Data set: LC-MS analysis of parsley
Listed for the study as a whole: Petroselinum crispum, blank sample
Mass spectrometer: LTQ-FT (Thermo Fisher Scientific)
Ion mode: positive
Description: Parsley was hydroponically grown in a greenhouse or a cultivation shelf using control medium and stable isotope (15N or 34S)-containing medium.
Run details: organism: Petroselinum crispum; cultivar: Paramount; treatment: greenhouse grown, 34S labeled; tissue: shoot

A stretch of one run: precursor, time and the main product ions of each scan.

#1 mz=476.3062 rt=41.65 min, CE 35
459.2287:100 385.1642:9

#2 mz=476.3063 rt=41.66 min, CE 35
459.1541:100 385.2335:8

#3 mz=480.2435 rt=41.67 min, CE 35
463.2860:100 445.2589:11 319.2103:8 419.9321:7 472.1041:6 423.2361:6 437.1764:5 335.3691:5 301.0993:5 302.0063:4 294.9530:4 427.1810:3 296.1650:3

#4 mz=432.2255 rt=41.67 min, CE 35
380.0996:100 398.0134:60 415.2788:55 397.0836:39 317.2058:30 417.8035:20 229.0226:14 270.9510:12 416.2747:11 283.2352:10 345.2908:9 373.1707:9 299.2230:8 247.2063:8

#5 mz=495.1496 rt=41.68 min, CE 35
477.1059:100 247.1761:40 459.0776:17 333.1974:8 437.3782:6 229.1050:6 440.9080:5 319.0179:4 451.2158:4 335.1763:4 175.0342:4 355.0782:4 433.3181:3

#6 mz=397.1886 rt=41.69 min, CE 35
379.0031:100 354.3004:96 261.1286:53 273.0732:53 245.1815:51 356.2250:48 352.1483:40 165.2163:37 127.1181:36 191.1127:32 353.2311:31 295.0754:30 212.9792:27 337.1951:26

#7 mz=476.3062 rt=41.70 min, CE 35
459.1480:100 385.2097:10

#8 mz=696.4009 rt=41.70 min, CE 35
517.1899:100 473.3567:3

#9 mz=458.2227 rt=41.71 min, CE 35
338.8330:100 320.9976:58 320.2957:25 440.2145:24 325.1048:16 162.7941:14 279.1704:4 414.3551:3 422.2522:3 303.1452:3

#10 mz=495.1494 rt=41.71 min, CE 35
477.0796:100 247.1672:31 451.3122:8 459.0517:8 229.1180:8 437.1883:6 441.2811:5 335.3109:5 432.0480:4 478.3033:4 433.1774:3 175.0237:3

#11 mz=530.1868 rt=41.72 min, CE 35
247.1694:100 494.7641:33 513.3519:32 229.1385:22 512.5397:16 494.0800:15 476.6956:14 432.9429:11 511.7396:9 477.3236:6 441.1100:5 458.9163:4 347.1525:4 485.2932:3

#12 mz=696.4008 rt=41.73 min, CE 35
517.2168:100

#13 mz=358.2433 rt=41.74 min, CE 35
341.2985:100

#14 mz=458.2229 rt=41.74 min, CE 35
338.9519:100 321.0363:89 320.3942:29 440.4139:28 338.2989:28 325.1577:25 162.9070:16 144.9362:12 265.0330:7 302.9342:7 279.2446:6 449.3563:5 422.3807:4 264.3252:4

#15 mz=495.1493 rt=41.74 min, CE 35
477.2193:100 247.1147:28 451.2852:14 459.0996:9 335.1996:8 476.4773:8 437.4353:7 229.1136:6 441.1741:6 333.1623:5 319.0725:5 174.9549:4

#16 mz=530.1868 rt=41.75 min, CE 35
247.1582:100 494.4653:51 513.2546:45 476.9209:39 229.0617:31 512.2287:22 495.1783:15 433.1454:12 458.2333:10 468.3679:5 297.2993:5 490.0817:3 472.3433:3 449.7261:3

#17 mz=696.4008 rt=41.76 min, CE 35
517.1780:100 473.2770:3 429.1460:3

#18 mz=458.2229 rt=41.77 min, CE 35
338.9022:100 320.9204:98 162.9313:21 320.0615:18 440.6597:15 338.1794:14 325.1457:11 302.8747:8 264.9567:7 279.2170:7 145.0546:6 439.9163:5 414.3057:3 422.8595:3

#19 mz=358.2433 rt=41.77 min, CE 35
341.3036:100 296.3426:21 106.0165:14 339.1624:9 322.9444:9 202.9028:8 102.0332:6 343.3318:6 212.2082:4 329.6771:4 311.9292:4

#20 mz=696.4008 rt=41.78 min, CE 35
517.2144:100 518.0994:3

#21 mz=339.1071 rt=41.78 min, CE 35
146.9189:100 321.2865:4

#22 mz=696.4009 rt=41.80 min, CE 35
517.2124:100

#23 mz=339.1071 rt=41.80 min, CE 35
146.9429:100 321.2213:6

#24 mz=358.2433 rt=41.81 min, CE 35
341.2689:100 298.2588:69 101.9126:13 330.2988:6 106.0035:5 277.3057:4 234.2075:4 202.2604:4 196.1836:3

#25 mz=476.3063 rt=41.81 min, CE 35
460.1800:100 459.2329:35 386.1991:8 433.2077:5 385.1778:4

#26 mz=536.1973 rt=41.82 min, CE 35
181.0287:100 518.3105:64 492.3516:55 356.0434:41 288.1907:28 338.9617:20 320.9178:17 491.3015:16 500.1205:12 320.3093:12 519.3365:8 337.9067:7 454.8970:7 450.0314:6

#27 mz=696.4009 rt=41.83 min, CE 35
517.2256:100 518.1531:3

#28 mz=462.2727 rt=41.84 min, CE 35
409.0829:100

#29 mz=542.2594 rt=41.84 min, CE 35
344.9968:100 327.1824:69 524.2305:44 523.3449:37 365.2065:10 295.1080:9 411.4115:7 366.2410:7 505.5445:6 380.2405:5 189.1004:5 451.3335:4 315.2370:4 525.3034:4

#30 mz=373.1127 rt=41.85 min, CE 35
354.8694:100 326.9927:35 313.2914:20 310.2490:18 312.3301:16 337.2058:12 241.0681:11 318.3348:8 255.2949:8 292.3176:8 189.1639:8 328.0166:7 178.8384:7 126.9240:6

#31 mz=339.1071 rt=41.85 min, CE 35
147.0619:100 321.2379:7

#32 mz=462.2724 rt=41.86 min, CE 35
409.0286:100 367.0784:4

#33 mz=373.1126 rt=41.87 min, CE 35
355.2496:100 327.2477:44 230.1684:35 312.3535:32 313.3787:28 131.1429:26 356.0088:25 358.2181:21 171.0190:19 132.8367:19 340.8048:18 285.0856:18 153.0852:16 329.1944:15

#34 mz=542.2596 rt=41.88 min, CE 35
344.8528:100 327.1796:59 362.8316:46 523.2535:45 524.2626:39 362.0813:16 365.2285:9 295.1505:7 411.4181:6 380.4556:5 505.6935:4 507.0110:4 496.0772:4 451.1787:4

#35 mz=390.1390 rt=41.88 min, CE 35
332.0827:100 346.0101:66 354.8335:53 371.2714:51 358.3027:39 328.2190:31 362.1714:30 361.4127:29 217.2185:27 363.2020:26 373.2796:22 330.2421:20 179.1738:19 313.0250:18

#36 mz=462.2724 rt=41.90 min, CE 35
409.0386:100 366.9843:4

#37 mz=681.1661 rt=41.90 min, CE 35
433.1482:100 271.0973:77 595.1034:48 519.1992:48 637.2036:10 663.1064:9

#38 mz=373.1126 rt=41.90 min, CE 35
355.0025:100 344.9899:24 312.3691:15 292.0290:12 314.3378:12 337.2137:12 355.6963:11 282.7041:9 326.3352:8 363.7538:8 296.2631:8 126.9980:7 211.0663:7 357.3324:6

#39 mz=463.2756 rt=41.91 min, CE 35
410.2136:100 301.1029:33 409.2871:25 368.1160:4

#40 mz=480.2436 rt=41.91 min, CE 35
462.1845:100 351.1758:41 436.2216:29 305.2112:21 318.3025:19 398.8197:17 444.4221:16 313.3448:16 150.8236:15 445.0742:15 463.1443:14 455.6956:14 460.9133:13 334.1309:12

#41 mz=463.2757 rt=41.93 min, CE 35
410.0128:100 301.1766:30

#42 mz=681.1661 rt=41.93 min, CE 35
433.1493:100 271.1801:79 595.0543:54 519.1588:49 637.1434:11 663.1182:7

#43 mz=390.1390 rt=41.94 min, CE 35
346.2744:100 371.9647:62 366.0003:27 355.0958:25 324.1322:22 347.6990:20 381.6955:19 313.2941:17 307.2674:17 376.1297:16 208.8189:16 363.1063:15 291.0982:14 196.9297:13

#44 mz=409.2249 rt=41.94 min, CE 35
190.9523:100 146.9186:93 380.8033:27 235.0740:25 279.0467:24 391.1667:17 366.9182:16 320.9178:13 349.1030:7 359.1960:6 363.3724:5 145.0070:5 234.1698:5 374.2089:3

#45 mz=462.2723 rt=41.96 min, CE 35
410.0359:100 301.1219:14

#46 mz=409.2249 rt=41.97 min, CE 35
146.9243:100 190.9676:68 278.9361:21 235.0419:18 367.2291:17 391.2518:10 321.0935:10 323.2393:7 377.1118:7 189.1977:6 234.2002:6 281.0573:6 144.8838:3

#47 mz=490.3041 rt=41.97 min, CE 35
409.0248:100 190.9905:15 146.9301:13 367.0744:11 234.9705:6 279.1279:6

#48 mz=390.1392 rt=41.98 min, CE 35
362.8068:100 302.3226:83 274.9268:80 381.4335:73 227.7501:71 274.0422:66 379.9525:65 368.2449:60 319.2616:59 358.1163:55 333.7528:54 376.2819:48 335.2870:47 359.1651:43

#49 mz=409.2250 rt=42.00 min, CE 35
146.9610:100 191.0192:80 367.0909:26 278.9460:17 235.0578:16 320.9875:11 232.9671:6 281.2662:6 145.0627:4 189.2079:4 377.1423:3

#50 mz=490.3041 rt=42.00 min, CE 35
409.0509:100 191.0478:14 146.9586:12 367.0023:10 279.1197:6 234.9077:5

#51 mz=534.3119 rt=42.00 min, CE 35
517.1624:100 499.1054:10

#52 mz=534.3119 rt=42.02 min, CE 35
517.1409:100 499.1606:10

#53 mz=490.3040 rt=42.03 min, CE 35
409.0486:100 190.9719:15 146.9997:12 366.9151:11 278.9327:8 234.9251:5

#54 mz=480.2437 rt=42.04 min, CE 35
462.5059:100 444.6668:29 436.0744:29 464.5148:25 318.1454:21 351.1431:19 247.1697:17 418.1419:13 471.3205:10 471.9970:10 313.2858:9 463.5391:8 402.4225:8 376.2661:8

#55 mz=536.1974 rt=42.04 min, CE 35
518.2546:100 519.2106:34 517.5812:10 500.1239:8 347.0300:7 501.2025:4

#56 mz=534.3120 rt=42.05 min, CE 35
517.1563:100 499.0956:10

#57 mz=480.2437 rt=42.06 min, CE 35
462.1396:100 462.9308:28 330.2955:14 444.2888:14 304.9828:10 348.7571:10 445.2429:10 313.1500:9 434.2255:9 422.0696:9 356.9864:9 247.7902:8 379.1135:8 452.4751:8

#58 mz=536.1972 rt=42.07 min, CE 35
518.1995:100 519.2753:30 500.1819:7 347.1183:5

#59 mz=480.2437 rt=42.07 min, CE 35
465.3683:100 464.1563:42 463.3268:7 242.2738:6 348.9879:6 446.2018:5 350.0830:5 396.0896:4 451.1707:4 438.3634:4 302.0825:4 428.4646:3 420.4505:3 400.9937:3

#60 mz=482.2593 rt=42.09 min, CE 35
465.1710:100 464.0141:38 446.3403:9 436.1700:6 438.0731:6 407.1838:6 394.0775:6 348.9529:5 473.9158:5 472.7907:5 440.0035:5 171.1900:4 235.0308:4 457.3013:4

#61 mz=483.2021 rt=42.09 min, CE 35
465.2410:100 464.5576:12 335.3050:6 408.2409:4 439.1799:4 349.1843:3

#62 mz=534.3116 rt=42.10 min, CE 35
518.2075:100 517.2303:36 500.1810:7 499.1931:3

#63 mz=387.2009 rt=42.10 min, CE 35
326.3862:100 314.3535:43 343.3045:29 139.0390:23 225.2131:21 355.2644:21 369.2686:20 261.1813:11 315.9612:11 284.0587:11 331.2403:9 337.1697:7 351.3719:7 181.1187:6

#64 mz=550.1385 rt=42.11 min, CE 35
302.1137:100 212.9786:93 461.2098:28 464.1869:27 301.3085:22 532.2004:18 506.2499:14 211.0293:12 181.0412:11 178.0188:10 460.3286:9 531.2073:9 514.0967:6 504.1285:6

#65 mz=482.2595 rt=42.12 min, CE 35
465.2000:100 464.2718:66 349.0714:11 359.1835:7 463.2730:7 446.3671:7 420.2926:6 435.9503:6 467.4537:5 429.1538:4 454.3468:4 214.9746:4 408.3096:4 356.7804:3

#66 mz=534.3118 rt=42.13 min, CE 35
518.1793:100 517.2503:44 500.2475:8 499.1124:4

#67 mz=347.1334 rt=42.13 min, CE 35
303.1239:100 329.2861:8 197.1108:4 114.9286:4 337.8515:3 328.2831:3

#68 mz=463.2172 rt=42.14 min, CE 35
410.1566:100 409.1316:19 301.0987:9 367.9538:6

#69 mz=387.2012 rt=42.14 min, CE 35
326.3847:100 343.1591:51 327.2931:19 368.8137:15 301.1809:9 355.0711:7 359.3104:7 138.9571:7 368.1468:5 189.1362:5 296.3013:4 135.0939:4 225.1591:4 369.4276:4

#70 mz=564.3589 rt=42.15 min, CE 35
547.2048:100 518.2651:3

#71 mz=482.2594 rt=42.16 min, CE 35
465.1962:100 335.0363:11 466.3725:5 447.1687:5 439.1911:5 464.5199:4 317.2205:3

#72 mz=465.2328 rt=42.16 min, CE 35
412.1545:100 447.1176:69 303.0554:66 411.4274:49 287.0857:12 429.2644:11 279.9953:11 409.9353:10 285.1115:10 194.9503:7 275.0653:7 298.1425:6 296.2043:6 250.2292:6

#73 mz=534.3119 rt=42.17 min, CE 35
518.1234:100 500.2479:6

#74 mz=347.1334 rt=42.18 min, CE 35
303.1786:100 329.1163:14

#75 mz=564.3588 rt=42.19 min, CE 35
547.1901:100

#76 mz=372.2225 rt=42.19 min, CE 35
355.1431:100 309.0540:8 235.0137:3

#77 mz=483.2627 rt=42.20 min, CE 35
465.1625:100 447.0774:8 351.1913:6 235.0170:5 335.2043:4 439.2757:4 466.3094:4 319.3199:4 396.2584:3 409.3333:3

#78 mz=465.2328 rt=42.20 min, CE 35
412.1056:100 303.0562:84 447.2250:67 411.0879:21 280.1680:18 429.1355:14 285.2380:12 287.1750:11 275.0450:9 295.0814:8 250.1312:7 410.1955:6 327.2177:6 421.2819:5

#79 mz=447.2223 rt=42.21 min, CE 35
429.1823:100 197.0568:55 285.1497:36 403.1592:31 411.2699:22 267.1772:16 269.1902:13 254.9651:11 315.0130:11 199.1491:11 371.2135:10 430.0526:10 324.1800:9 358.3340:9

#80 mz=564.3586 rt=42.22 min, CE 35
547.2145:100

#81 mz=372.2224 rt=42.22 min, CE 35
355.0995:100 309.1563:7

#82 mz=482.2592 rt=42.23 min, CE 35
465.2136:100 447.1908:19 351.1988:16 466.0980:12 439.3307:10 335.0615:7 474.0395:7 235.1394:5 451.6563:5 467.5308:4 321.2263:4 175.1827:4 267.3286:4 303.1987:4

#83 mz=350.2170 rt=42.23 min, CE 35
332.2614:100 184.9465:41 134.8753:40 304.2751:38 307.1761:38 253.1805:33 319.0912:26 240.1978:21 227.2451:20 335.0810:20 306.1634:19 149.1437:19 320.1019:18 226.1525:17

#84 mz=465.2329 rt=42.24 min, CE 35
411.9759:100 303.1296:67 447.2399:64 280.2539:25 285.2430:20 275.2170:10 429.2154:10 316.2416:9 287.1244:9 410.2202:8 437.2021:5 301.1657:5 177.0102:4 430.0758:4

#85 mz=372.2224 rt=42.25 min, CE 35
355.1081:100 309.0571:9

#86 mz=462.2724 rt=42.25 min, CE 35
409.1240:100 444.1422:5 367.1099:3 426.3494:3

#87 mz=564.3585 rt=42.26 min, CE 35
547.2205:100 548.2137:9

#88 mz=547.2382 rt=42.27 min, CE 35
503.3072:100 177.0648:93 385.2598:85 529.2631:81 309.0599:64 221.0866:64 459.1828:61 353.0885:53 265.0800:40 371.2192:35 415.1735:29 528.2656:29 441.0511:26 397.0873:24

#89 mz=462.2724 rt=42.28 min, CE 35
409.0768:100 367.0388:4

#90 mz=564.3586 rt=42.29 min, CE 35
547.2059:100 548.2371:8

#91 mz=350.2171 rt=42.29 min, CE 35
332.2639:100 333.4047:76 185.0729:74 335.1342:63 253.1243:58 271.2444:45 263.1406:31 322.2642:29 304.3150:26 309.1406:25 125.0614:24 331.3742:23 276.0583:22 317.7410:22
